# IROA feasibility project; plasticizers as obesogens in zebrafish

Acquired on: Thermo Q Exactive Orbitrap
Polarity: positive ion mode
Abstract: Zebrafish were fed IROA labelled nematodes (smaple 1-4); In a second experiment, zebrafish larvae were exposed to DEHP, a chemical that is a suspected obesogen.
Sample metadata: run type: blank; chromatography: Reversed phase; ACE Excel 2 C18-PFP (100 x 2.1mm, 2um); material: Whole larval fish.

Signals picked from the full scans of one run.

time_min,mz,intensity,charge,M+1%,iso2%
0.60,105.963,2.0e5,-,-,-
0.60,111.009,1.9e5,-,-,-
0.60,144.992,1.9e5,1,15,-
0.60,177.957,1.7e5,-,-,-
0.60,152.036,1.7e5,1,14,-
0.60,134.986,1.5e5,-,-,-
0.60,108.536,1.3e5,-,-,-
0.60,169.975,1.3e5,-,-,-
0.60,97.991,1.1e5,-,-,-
0.60,99.003,1.0e5,-,-,-
0.60,169.045,9.2e4,-,-,-
0.60,105.003,8.3e4,-,-,-
0.60,208.989,6.9e4,-,-,-
0.60,231.970,6.8e4,-,-,-
0.60,73.532,6.6e4,-,-,-
0.60,180.950,6.2e4,-,-,-
0.60,116.966,5.8e4,-,-,-
0.60,114.497,5.3e4,-,-,-
0.60,80.016,5.0e4,-,-,-
0.60,108.926,4.9e4,-,-,-
0.60,208.954,4.7e4,-,-,-
0.60,130.997,3.7e4,-,-,-
0.60,88.953,3.6e4,-,-,-
0.60,132.004,3.2e5,-,-,-
0.60,79.520,2.7e5,-,-,-
0.60,112.006,2.0e5,-,-,-
0.60,91.524,1.8e5,-,-,-
0.60,185.023,1.4e5,-,-,-
0.60,94.045,1.3e5,-,-,-
0.60,88.521,1.2e5,-,-,-
0.60,90.020,1.2e5,-,-,-
0.60,156.014,8.8e4,-,-,-
0.60,102.518,8.1e4,-,-,-
0.60,141.921,7.7e4,-,-,-
0.60,91.542,7.4e4,-,-,-
0.60,106.539,6.9e4,-,-,-
0.60,86.993,6.0e4,-,-,-
0.60,233.966,5.9e4,-,-,-
0.60,126.997,5.1e4,-,-,-
0.60,93.015,5.1e4,-,-,-
0.60,136.931,4.9e4,-,-,-
0.60,203.034,4.9e4,-,-,-
0.60,146.975,4.2e4,-,-,-
0.60,104.030,3.8e4,-,-,-
0.61,146.029,2.0e5,1,14,17
0.61,88.525,1.9e5,-,-,-
0.61,83.037,1.9e5,-,-,-
0.61,102.535,1.7e5,-,-,-
0.61,97.534,1.5e5,-,-,-
0.61,107.960,1.2e5,-,-,-
0.61,104.009,1.1e5,-,-,-
0.61,70.514,1.0e5,-,-,-
0.61,211.002,1.0e5,-,-,-
0.61,197.926,9.9e4,-,-,-
0.61,182.947,6.1e4,-,-,-
0.61,281.906,5.0e4,-,-,-
0.61,96.526,4.9e4,-,-,-
0.61,256.894,4.5e4,-,-,-
0.61,79.516,4.4e4,-,-,-
0.61,210.986,3.6e4,-,-,-
0.61,83.536,2.6e5,-,-,-
0.61,91.024,2.6e5,-,-,-
0.61,100.029,1.7e5,-,-,-
0.61,118.984,1.6e5,-,-,-
0.61,82.022,1.2e5,-,-,-
0.61,100.529,9.0e4,-,-,-
0.61,279.910,7.8e4,-,-,-
0.61,82.014,6.4e4,-,-,-
0.61,154.941,6.3e4,-,-,-
0.61,198.928,5.7e4,-,-,-
0.61,151.994,5.5e4,-,-,-
0.61,72.009,4.9e4,-,-,-
0.61,184.945,4.2e4,-,-,-
0.61,185.974,4.0e4,-,-,-
0.61,83.517,3.8e4,-,-,-
0.61,95.031,3.7e4,-,-,-
0.61,103.526,3.6e4,-,-,-
0.61,86.026,3.5e4,-,-,-
0.61,120.981,1.1e5,-,-,-
0.61,196.927,6.4e4,-,-,-
0.61,155.980,4.7e4,-,-,-
0.61,93.024,4.7e4,-,-,-
0.61,139.497,4.1e4,-,-,-
0.61,182.902,3.9e4,-,-,-
0.62,214.916,1.7e5,-,-,-
0.62,232.928,1.4e5,-,-,-
0.62,255.944,7.9e4,-,-,-
0.62,133.097,4.1e4,-,-,-
0.62,250.938,3.5e4,-,-,-
0.62,282.905,1.4e5,1,24,-
0.62,120.966,4.9e4,-,-,-
0.62,211.984,3.9e4,-,-,-
0.62,193.973,1.2e5,-,-,-
0.62,350.891,1.1e5,-,-,-
0.62,142.948,1.1e5,-,-,-
0.62,80.948,9.3e4,-,-,-
0.62,418.879,7.8e4,-,-,-
0.62,246.897,7.3e4,-,-,-
0.62,236.907,5.5e4,-,-,-
0.62,248.897,4.5e4,-,-,-
0.62,128.974,4.1e4,-,-,-
0.62,208.055,3.7e4,-,-,-
0.63,312.887,2.2e5,-,-,-
0.63,204.957,1.7e5,1,19,-
0.63,168.966,1.7e5,-,-,-
0.63,272.945,1.6e5,-,-,-
0.63,224.955,1.5e5,-,-,-
0.63,244.900,1.2e5,-,-,-
0.63,164.929,1.1e5,-,-,-
0.63,198.957,1.1e5,-,-,-
0.63,124.037,9.2e4,-,-,-
0.63,340.930,8.4e4,-,-,-
0.63,316.884,7.7e4,-,-,-
0.63,304.894,7.5e4,-,-,-
0.63,332.936,7.1e4,-,-,-
0.63,380.874,7.0e4,-,-,-
0.63,304.940,6.2e4,-,-,-
0.63,382.871,4.9e4,-,-,-
0.63,140.971,4.1e4,-,-,-
0.63,384.871,3.9e4,-,-,-
0.63,232.916,3.6e4,-,-,-
0.63,492.884,3.3e5,-,-,-
0.63,560.872,2.6e5,-,-,-
0.63,696.846,2.5e5,-,-,-
0.63,628.860,2.3e5,-,-,-
0.63,134.966,2.0e5,-,-,-
0.63,764.834,1.4e5,-,-,-
0.63,314.885,1.1e5,-,-,-
0.63,832.815,1.1e5,-,-,-
0.63,597.872,1.0e5,-,-,-
0.63,408.918,8.0e4,-,-,-
0.63,767.844,7.9e4,-,-,-
0.63,450.859,6.3e4,-,-,-
0.63,268.926,5.3e4,-,-,-
0.63,452.858,4.6e4,-,-,-
0.63,306.937,4.3e4,-,-,-
0.63,968.790,3.8e4,-,-,-
0.63,126.016,3.5e4,-,-,-
0.64,118.972,1.6e5,-,-,-
0.64,665.858,1.3e5,-,-,-
0.64,448.862,9.6e4,-,-,-
0.64,900.805,8.4e4,-,-,-
0.64,496.883,4.8e4,-,-,-
0.64,563.877,4.1e4,-,-,-
0.64,676.863,4.0e4,-,-,-
0.64,632.860,3.9e4,-,-,-
0.64,164.921,2.2e5,-,-,-
0.64,699.857,1.1e5,-,-,-
0.64,733.850,1.0e5,-,-,-
0.64,608.875,7.8e4,-,-,-
0.64,111.016,7.4e4,-,-,-
0.64,801.837,6.8e4,-,-,-
0.64,368.881,6.6e4,-,-,-
0.64,472.900,6.5e4,-,-,-
0.64,504.857,5.6e4,-,-,-
0.64,937.807,5.6e4,-,-,-
0.64,835.831,5.4e4,-,-,-
0.64,971.800,5.2e4,-,-,-
0.64,903.811,5.1e4,-,-,-
0.64,224.936,1.6e5,-,-,-
0.64,232.908,1.2e5,-,-,-
0.64,631.867,1.1e5,-,-,-
0.64,941.317,8.4e4,2,77,-
0.64,300.895,8.3e4,-,-,-
0.64,655.868,4.1e4,-,-,-
0.65,940.813,3.0e5,1,21,-
0.65,737.361,2.8e5,-,-,-
0.65,635.380,2.3e5,-,-,-
0.65,601.382,1.8e5,2,48,-
0.65,839.339,1.7e5,-,-,-
0.65,929.487,1.6e5,-,-,-
0.65,873.332,1.6e5,-,-,-
0.65,805.350,1.5e5,-,-,-
0.65,907.326,1.4e5,2,108,-
0.65,997.471,1.2e5,-,-,-
0.65,532.893,1.2e5,-,-,-
0.65,952.148,9.1e4,-,-,-
0.65,567.391,7.6e4,-,-,-
0.65,428.894,6.5e4,-,-,-
0.65,929.822,6.0e4,-,-,-
0.65,240.967,5.7e4,-,-,-
0.65,501.879,5.5e4,-,-,-
0.65,666.364,4.6e4,-,-,-
0.65,572.842,4.0e4,-,-,-
0.65,703.364,3.0e5,-,-,-
0.65,669.368,2.5e5,2,68,-
0.65,771.349,1.8e5,-,-,-
0.65,292.922,1.5e5,-,-,-
0.65,254.946,1.3e5,-,-,-
0.65,360.910,1.0e5,-,-,-
0.65,121.037,9.3e4,-,-,-
0.65,96.042,8.3e4,-,-,-
0.65,272.956,5.2e4,-,-,-
0.65,564.870,5.1e4,-,-,-
0.65,833.819,2.0e5,-,-,-
0.65,561.874,1.7e5,-,-,-
0.65,413.264,1.0e5,-,-,-
0.65,110.021,7.9e4,-,-,-
0.65,675.962,4.9e4,-,-,-
0.65,676.020,3.6e4,-,-,-
